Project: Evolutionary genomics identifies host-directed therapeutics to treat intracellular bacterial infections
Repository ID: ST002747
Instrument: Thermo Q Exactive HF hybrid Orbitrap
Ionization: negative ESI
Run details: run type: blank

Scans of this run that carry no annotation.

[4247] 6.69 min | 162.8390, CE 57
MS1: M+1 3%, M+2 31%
[98.8645,1]; [162.8392,100]

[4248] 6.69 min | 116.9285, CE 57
[73.0295,4]; [83.9835,2]; [99.9258,71]; [111.8489,1]; [116.9284,100]

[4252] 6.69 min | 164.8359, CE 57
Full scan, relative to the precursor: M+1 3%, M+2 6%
[107.0123,1]; [164.8364,100]

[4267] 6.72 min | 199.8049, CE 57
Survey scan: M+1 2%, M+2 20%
[162.8391,88]; [162.8784,1]; [164.8361,85]; [164.8759,1]; [199.8050,100]

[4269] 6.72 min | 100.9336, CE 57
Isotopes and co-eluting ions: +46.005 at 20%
[77.0144,35]; [83.9808,47]; [100.9333,100]

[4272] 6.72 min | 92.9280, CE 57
[60.1998,5]; [67.9250,5]; [92.9280,100]

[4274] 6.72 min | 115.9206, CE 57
[56.0787,5]; [73.8822,5]; [99.9258,100]; [115.9207,87]

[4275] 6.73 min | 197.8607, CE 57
[160.8420,36]; [162.8071,1]; [162.8391,100]; [162.8797,2]; [197.8624,1]

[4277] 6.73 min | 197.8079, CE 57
[160.8421,37]; [162.7980,1]; [162.8391,100]; [162.8714,2]; [197.8079,81]

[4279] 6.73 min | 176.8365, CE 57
[92.9955,4]; [99.9259,6]; [116.9284,11]; [176.8367,100]

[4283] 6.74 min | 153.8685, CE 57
[118.8995,4]; [153.8686,100]

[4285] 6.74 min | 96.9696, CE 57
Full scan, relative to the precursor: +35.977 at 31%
[57.9334,2]; [58.9485,2]; [78.9590,100]; [96.9696,10]

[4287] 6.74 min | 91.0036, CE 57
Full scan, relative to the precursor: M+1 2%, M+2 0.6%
[52.9643,100]

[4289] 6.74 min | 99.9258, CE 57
[66.5271,1]; [77.5493,1]; [99.9258,100]

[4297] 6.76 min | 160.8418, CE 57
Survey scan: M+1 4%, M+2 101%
[99.9257,2]; [116.9285,10]; [139.1783,1]; [142.9250,2]; [160.8421,100]

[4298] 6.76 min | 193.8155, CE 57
[55.1199,1]; [61.8247,1]; [71.4595,2]; [96.9615,1]; [113.4438,1]; [158.8466,100]; [193.8154,50]

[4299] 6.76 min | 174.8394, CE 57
[65.0707,3]; [70.0384,3]; [99.9256,29]; [100.9258,3]; [116.9284,72]; [129.8706,4]; [130.8759,9]; [174.8396,100]

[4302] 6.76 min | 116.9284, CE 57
[73.0294,1]; [99.9050,1]; [99.9258,72]; [100.9259,4]; [116.9285,100]

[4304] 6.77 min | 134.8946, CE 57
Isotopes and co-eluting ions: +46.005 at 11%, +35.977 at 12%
[99.9258,20]; [134.8946,100]

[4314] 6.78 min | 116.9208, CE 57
[73.0295,1]; [99.9057,2]; [99.9258,100]; [100.9259,4]

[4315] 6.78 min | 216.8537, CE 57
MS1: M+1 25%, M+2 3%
[99.9258,91]; [116.9284,96]; [150.8989,4]; [173.0103,3]; [178.9028,23]; [182.8856,3]; [199.8510,100]; [216.8535,96]

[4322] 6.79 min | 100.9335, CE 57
[99.9046,1]; [99.9258,100]; [100.9259,5]; [100.9335,14]

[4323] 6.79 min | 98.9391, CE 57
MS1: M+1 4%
[78.9655,100]; [82.9943,54]; [98.9389,93]

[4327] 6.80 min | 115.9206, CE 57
[99.9258,100]; [99.9463,2]; [115.9206,98]

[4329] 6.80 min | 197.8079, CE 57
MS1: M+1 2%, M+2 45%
[160.8421,38]; [162.8043,2]; [162.8391,100]; [197.8080,77]

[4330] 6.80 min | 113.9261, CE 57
[68.7235,8]; [96.9246,9]; [97.9313,91]; [102.6555,9]; [113.9261,100]

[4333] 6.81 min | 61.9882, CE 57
[61.9882,100]

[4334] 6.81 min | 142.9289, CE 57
[52.3930,13]; [57.5023,13]; [61.7538,13]; [73.9089,12]; [76.2423,18]; [113.9261,100]

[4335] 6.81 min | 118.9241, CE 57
[99.9257,15]; [101.9239,24]; [101.9304,5]; [118.9243,100]

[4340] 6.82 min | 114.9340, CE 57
[59.9123,3]; [97.9314,68]; [99.9258,45]; [104.9150,3]; [114.9340,100]

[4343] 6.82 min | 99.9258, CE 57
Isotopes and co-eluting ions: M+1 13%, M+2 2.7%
[53.0716,1]; [81.0841,1]; [97.9315,1]; [99.9258,100]

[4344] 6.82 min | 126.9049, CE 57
[104.9100,2]; [126.9049,100]

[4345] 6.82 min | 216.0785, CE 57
[63.9623,32]; [79.9573,4]; [80.9985,16]; [82.0047,49]; [89.9116,3]; [95.0145,3]; [99.9258,43]; [115.9199,3]; [116.9285,33]; [125.8735,3]; [157.8629,5]; [177.9030,100]; [178.9029,8]; [179.8997,23]; [199.8507,37]; [212.8942,3]; [216.0792,18]

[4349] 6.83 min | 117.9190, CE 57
[99.9257,4]; [100.9055,3]; [100.9258,100]; [101.9240,14]; [101.9304,3]

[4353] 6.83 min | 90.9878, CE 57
[58.0626,100]; [66.8985,78]; [72.1389,82]

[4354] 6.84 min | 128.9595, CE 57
[50.7883,55]; [62.9752,67]; [85.3155,75]; [99.9257,100]; [103.0917,59]

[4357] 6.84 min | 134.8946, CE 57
[99.9258,23]; [134.8946,100]

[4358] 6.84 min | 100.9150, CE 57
[99.9258,100]; [100.9259,4]; [100.9333,17]

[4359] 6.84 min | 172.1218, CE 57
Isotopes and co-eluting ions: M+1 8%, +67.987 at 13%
[51.0576,10]; [73.0150,37]; [99.9257,36]; [108.0298,12]; [154.0889,94]; [172.1216,100]

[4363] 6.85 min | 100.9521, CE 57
[99.9055,2]; [99.9258,100]; [99.9490,1]; [100.9259,5]; [100.9335,21]
